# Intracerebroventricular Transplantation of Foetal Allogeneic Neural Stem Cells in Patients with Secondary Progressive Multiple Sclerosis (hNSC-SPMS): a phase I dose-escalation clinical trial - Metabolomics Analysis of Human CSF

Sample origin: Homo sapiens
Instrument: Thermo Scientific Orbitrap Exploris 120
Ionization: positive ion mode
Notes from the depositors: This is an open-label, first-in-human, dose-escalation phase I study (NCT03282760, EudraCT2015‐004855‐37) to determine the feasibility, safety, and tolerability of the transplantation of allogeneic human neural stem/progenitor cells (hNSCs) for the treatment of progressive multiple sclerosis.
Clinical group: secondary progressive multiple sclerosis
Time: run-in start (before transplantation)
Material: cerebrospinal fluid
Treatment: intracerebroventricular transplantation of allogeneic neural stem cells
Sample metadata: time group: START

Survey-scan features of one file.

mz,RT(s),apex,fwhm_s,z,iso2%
143.048,113,1.5e5,1,-,-
195.113,113,1.3e5,2,-,-
303.059,113,1.0e5,5,-,-
152.995,113,9.8e4,11,-,-
91.505,113,9.4e4,9,-,-
213.112,113,8.8e4,5,-,-
167.999,113,7.6e4,15,-,-
95.086,113,7.2e4,3,-,-
862.727,113,7.1e4,3,-,-
76.039,113,6.3e4,5,-,-
178.991,113,6.2e4,12,-,-
155.992,113,6.0e4,3,-,-
157.013,113,5.7e4,8,-,-
195.101,113,5.5e4,3,-,-
369.352,113,5.3e4,14,-,-
158.154,113,4.7e4,7,-,-
112.018,113,9.1e5,18,-,-
215.125,113,5.1e5,1,-,-
111.522,113,2.2e5,15,-,-
102.509,113,2.0e5,8,-,-
170.096,113,1.8e5,18,-,-
297.242,113,1.6e5,18,-,-
197.128,113,1.5e5,1,-,-
210.147,113,1.2e5,2,-,-
94.502,113,9.9e4,7,-,-
217.180,113,7.3e4,2,-,-
595.156,113,6.7e4,9,-,-
199.096,113,6.1e4,5,-,-
668.178,113,5.7e4,17,-,-
90.055,113,5.5e4,6,-,-
131.974,114,2.5e5,12,-,-
225.110,114,1.5e5,2,-,-
223.169,114,1.4e5,1,-,-
265.105,114,1.2e5,5,-,-
115.016,114,1.1e5,10,-,-
88.076,114,9.3e4,6,-,-
75.100,114,7.0e4,3,-,-
117.960,114,7.0e4,6,-,-
125.096,114,5.7e4,6,-,-
132.066,114,5.2e4,2,-,-
151.075,114,5.1e4,5,-,-
213.160,114,2.9e5,1,-,-
156.991,114,1.5e5,11,-,-
311.146,114,8.1e4,3,-,-
188.128,114,7.2e4,1,-,-
206.115,114,8.0e5,1,-,-
271.152,114,6.4e5,1,-,-
99.014,114,3.4e5,2,-,-
184.133,114,3.3e5,1,-,-
137.133,114,2.5e5,1,-,-
193.084,114,2.4e5,1,-,-
243.157,114,1.8e5,1,-,-
68.993,114,1.5e5,10,-,-
89.008,114,1.5e5,15,-,-
153.091,114,1.4e5,3,-,-
171.102,114,1.2e5,8,-,-
104.507,114,9.4e4,6,-,-
285.130,114,6.9e4,2,-,-
267.043,114,6.1e4,2,-,-
197.079,114,5.6e4,1,-,-
180.102,114,4.9e4,2,-,-
246.243,114,8.4e5,1,-,-
248.126,114,6.1e5,1,-,-
175.034,114,4.0e5,3,-,-
441.246,114,2.9e5,1,-,-
226.144,114,2.5e5,1,-,-
268.152,114,2.1e5,1,-,-
445.277,114,1.2e5,2,-,-
195.123,114,9.0e4,2,-,-
281.172,114,8.8e4,10,-,-
327.142,114,8.5e4,1,-,-
116.015,114,8.2e4,8,-,-
253.104,114,7.7e4,5,-,-
116.107,114,7.5e4,2,-,-
123.081,114,5.9e4,3,-,-
311.009,114,5.7e4,2,-,-
198.149,115,4.0e5,1,-,-
554.176,115,2.7e5,17,-,-
163.039,115,1.7e5,1,-,-
285.204,115,8.0e4,3,-,-
135.117,115,6.6e4,1,-,-
631.193,115,6.3e4,14,-,-
309.131,115,6.0e4,7,-,-
279.232,115,5.3e4,16,-,-
340.285,115,4.9e4,3,-,-
97.515,115,3.3e5,15,-,-
171.099,115,3.2e5,1,-,-
194.030,115,3.1e5,1,-,-
171.014,115,2.9e5,1,-,-
314.233,115,2.7e5,1,-,-
269.136,115,2.2e5,1,-,-
90.008,115,1.7e5,2,-,-
327.217,115,1.1e5,1,-,-
291.196,115,8.9e4,1,-,-
309.167,115,7.8e4,6,-,-
339.141,115,5.1e4,2,-,-
109.524,115,5.0e4,12,-,-
250.141,115,4.5e5,1,-,-
367.209,115,3.0e5,2,-,-
153.055,115,2.4e5,1,-,-
